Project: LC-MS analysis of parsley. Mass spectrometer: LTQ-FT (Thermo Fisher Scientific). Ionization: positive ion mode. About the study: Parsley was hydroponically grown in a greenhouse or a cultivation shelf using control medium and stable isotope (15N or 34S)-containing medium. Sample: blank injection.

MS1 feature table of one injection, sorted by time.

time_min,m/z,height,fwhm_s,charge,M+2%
43.05,330.3364,7.1e3,22,-,-
43.08,358.3677,1.7e4,204,-,-
43.27,324.2068,1.3e4,20,-,-
43.30,691.0822,9.3e3,24,-,-
43.38,502.6092,6.4e3,13,-,-
43.41,614.2954,1.1e4,24,-,-
43.41,691.0736,8.2e3,11,-,-
43.41,552.8615,7.3e3,13,-,-
43.41,330.3364,6.7e3,143,-,-
43.41,789.8008,5.4e3,27,-,-
43.45,652.4108,1.3e4,16,1,-
43.45,314.3414,5.3e3,38,-,-
43.53,552.8842,1.1e4,22,-,-
43.53,502.6229,6.4e3,22,-,-
43.60,552.8764,8.2e3,13,-,-
43.64,358.3677,1.6e4,246,1,-
43.64,789.8087,5.5e3,15,-,-
43.71,324.2068,1.1e4,15,-,-
43.78,552.8922,8.0e3,20,-,-
43.78,614.3418,6.3e3,13,-,-
43.78,552.9082,5.4e3,15,-,-
43.86,502.6383,7.4e3,29,-,-
43.86,394.9322,5.8e3,24,-,-
43.97,614.3308,1.2e4,26,-,-
43.97,691.1195,1.1e4,31,-,-
43.97,789.8490,6.0e3,24,-,-
44.00,552.8993,1.1e4,26,-,-
44.04,502.6312,5.8e3,11,-,-
44.08,614.3346,1.1e4,11,-,-
44.11,696.4368,1.1e4,13,1,-
44.15,614.3193,1.1e4,35,-,-
44.22,789.8263,5.5e3,31,-,-
44.33,691.1021,9.2e3,42,-,-
44.44,324.2068,1.3e4,57,-,-
44.48,614.3524,7.3e3,11,-,-
44.52,552.9151,9.9e3,20,-,-
44.52,691.1385,9.3e3,11,-,-
44.52,789.8712,5.2e3,18,-,-
44.63,614.3407,1.2e4,22,-,-
44.63,552.9073,1.1e4,26,-,-
44.63,691.1278,9.8e3,20,-,-
44.63,502.6450,6.8e3,22,-,-
44.63,789.8565,6.1e3,18,-,-
44.66,552.9004,6.6e3,31,-,-
44.74,502.6282,6.8e3,53,-,-
44.74,789.8394,6.3e3,15,-,-
44.74,394.9250,5.7e3,37,-,-
44.77,614.3232,1.3e4,9,-,-
44.77,552.8905,1.1e4,46,-,-
44.77,691.1119,1.1e4,24,-,-
44.85,614.2951,1.1e4,13,-,-
44.85,552.8666,9.6e3,11,-,-
44.85,502.6100,5.7e3,13,-,-
44.85,789.8030,5.6e3,18,-,-
44.96,552.8764,6.4e3,18,-,-
45.03,614.3393,5.4e3,9,-,-
45.10,614.3313,1.3e4,11,-,-
45.10,552.9043,1.1e4,13,-,-
45.10,394.9345,5.3e3,9,-,-
45.18,614.3025,1.1e4,11,-,-
45.18,552.8784,1.0e4,26,-,-
45.18,691.0865,9.0e3,18,-,-
45.18,502.6157,5.7e3,18,-,-
45.21,614.2899,8.6e3,11,-,-
45.21,552.8640,7.8e3,9,-,-
45.25,691.1013,8.8e3,37,-,-
45.29,789.8240,5.4e3,24,-,-
45.32,502.6192,5.5e3,9,-,-
45.36,552.8955,1.0e4,22,-,-
45.40,614.3311,1.2e4,40,-,-
45.40,502.6339,7.0e3,22,-,-
45.40,789.8453,6.6e3,28,-,-
45.58,324.2069,1.4e4,79,-,-
45.65,552.9021,1.0e4,33,-,-
45.65,502.6394,6.4e3,35,-,-
45.87,614.3249,1.2e4,18,-,-
45.87,691.1141,1.0e4,37,-,-
45.87,552.8948,9.5e3,18,-,-
45.87,394.9275,5.3e3,13,-,-
45.95,502.6562,5.4e3,29,-,-
45.95,1382.2202,5.3e3,35,-,-
45.98,614.3540,1.1e4,24,-,-
46.02,614.3408,1.2e4,13,-,-
46.02,691.1328,8.8e3,16,-,-
46.02,502.6471,6.4e3,35,-,-
46.02,789.8630,5.9e3,13,-,-
46.06,552.9105,9.3e3,31,-,-
46.09,330.3364,5.3e3,16,-,-
46.13,552.9281,1.1e4,15,-,-
46.13,691.1487,1.1e4,20,-,-
46.13,789.8843,6.6e3,22,-,-
46.13,502.6621,6.5e3,7,-,-
46.24,614.3647,1.2e4,11,-,-
46.24,502.6655,7.3e3,15,-,-
46.31,502.6392,7.5e3,11,-,-
46.35,614.3326,1.2e4,11,-,-
46.35,552.9011,1.0e4,9,-,-
46.35,691.1220,1.0e4,7,-,-
46.42,330.3364,5.8e3,53,-,-
46.53,691.1334,1.0e4,26,-,-
46.53,394.9428,5.6e3,31,-,-
46.57,614.3486,1.2e4,22,-,-
46.64,614.3649,7.8e3,7,-,-
46.68,691.1251,9.2e3,18,-,-
46.68,394.9352,5.7e3,26,-,-
46.75,614.3383,1.2e4,29,-,-
46.75,552.9084,1.0e4,29,-,-
46.86,502.6556,7.2e3,20,-,-
46.90,614.3546,1.2e4,29,-,-
46.90,691.1469,1.1e4,86,-,-
46.90,552.9200,1.0e4,55,-,-
46.90,789.8773,6.6e3,86,-,-
47.01,614.3626,1.1e4,11,-,-
47.05,552.9270,9.9e3,11,-,-
47.05,502.6624,6.1e3,11,-,-
47.19,614.3842,9.6e3,13,-,-
47.31,614.3439,1.3e4,24,-,-
47.31,691.1350,1.1e4,27,-,-
47.31,789.8635,6.1e3,27,-,-
47.53,552.9012,6.8e3,18,-,-
47.56,614.3843,6.3e3,13,-,-
47.67,614.3718,1.1e4,22,-,-
47.78,324.2068,1.4e4,159,-,-
47.82,502.6592,7.6e3,22,-,-
47.93,614.3568,1.2e4,26,-,-
47.93,552.9222,1.1e4,33,-,-
48.01,691.1326,1.1e4,20,-,-
48.19,552.8879,1.1e4,24,-,-
48.19,691.1073,1.1e4,20,-,-
48.23,552.8780,6.0e3,9,-,-
48.30,614.3195,1.3e4,22,-,-
48.30,502.6272,7.3e3,20,-,-
48.30,394.9234,5.9e3,18,-,-
48.30,1105.7517,5.6e3,22,-,-
48.34,789.8397,5.5e3,20,-,-
48.41,614.3283,1.1e4,20,-,-
48.45,502.6173,6.3e3,9,-,-
48.48,614.3493,1.1e4,13,-,-
48.48,691.1419,9.2e3,22,-,-
48.48,552.9160,9.1e3,20,-,-
48.59,552.9070,8.4e3,18,-,-
48.67,502.6230,5.8e3,9,-,-
48.70,691.1248,8.6e3,22,-,-
48.77,358.3677,1.2e4,152,1,-
48.85,614.3274,1.3e4,29,-,-
48.85,691.1159,1.0e4,24,-,-
48.85,789.8424,5.7e3,24,-,-
48.92,391.2840,7.8e3,276,-,-
48.92,502.6441,6.3e3,29,-,-
48.92,330.3364,5.3e3,60,-,-
48.96,552.8909,1.1e4,26,-,-
48.99,614.3180,1.3e4,11,-,-
48.99,691.1039,1.1e4,22,-,-
48.99,502.6266,7.5e3,13,-,-
48.99,789.8295,6.5e3,22,-,-
48.99,614.3072,6.3e3,15,-,-
49.03,552.8994,1.1e4,42,-,-
49.03,502.6354,7.9e3,9,-,-
49.03,394.9291,5.3e3,13,-,-
49.23,614.3423,1.1e4,20,-,-
49.23,691.1340,9.8e3,16,-,-
49.23,552.9108,9.0e3,18,-,-
49.23,789.8623,6.2e3,23,-,-
49.23,1382.2186,5.2e3,23,-,-
49.30,614.3502,1.3e4,32,-,-
49.37,614.3606,1.3e4,29,-,-
49.37,552.9260,1.2e4,23,-,-
49.37,502.6613,7.8e3,11,-,-
49.37,394.9516,5.8e3,13,-,-
49.41,324.2068,1.1e4,9,-,-
49.41,691.1466,1.1e4,36,-,-
49.48,552.8861,1.0e4,9,-,-
49.52,614.3033,7.1e3,11,-,-
49.52,552.8727,6.4e3,7,-,-
49.56,614.3213,1.3e4,11,-,-
49.56,691.1076,1.1e4,16,-,-
49.56,394.9250,5.7e3,13,-,-
49.59,324.2068,1.2e4,42,-,-
49.63,552.9054,1.1e4,13,-,-
49.78,614.3227,1.4e4,6,-,-
49.78,691.1140,1.1e4,26,-,-
49.78,502.6305,7.5e3,40,-,-
49.78,789.8405,6.4e3,46,-,-
49.85,1382.1756,5.8e3,70,-,-
49.85,394.9312,5.7e3,50,-,-
49.89,614.2958,7.0e3,15,-,-
49.92,614.3123,1.2e4,20,-,-
49.92,552.8833,1.1e4,20,-,-
49.92,691.0980,9.9e3,24,-,-
49.92,502.6236,6.4e3,35,-,-
49.96,552.8962,1.1e4,28,-,-
50.00,502.6142,5.8e3,15,-,-
50.03,518.4637,6.9e3,587,-,-
50.07,1105.7731,5.4e3,24,-,-
50.14,302.0199,5.2e3,18,-,-
50.22,614.3327,1.3e4,33,-,-
50.22,552.9020,1.2e4,18,-,-
50.22,691.1229,1.0e4,29,-,-
50.22,789.8521,6.5e3,26,-,-
50.25,324.2068,1.3e4,86,1,-
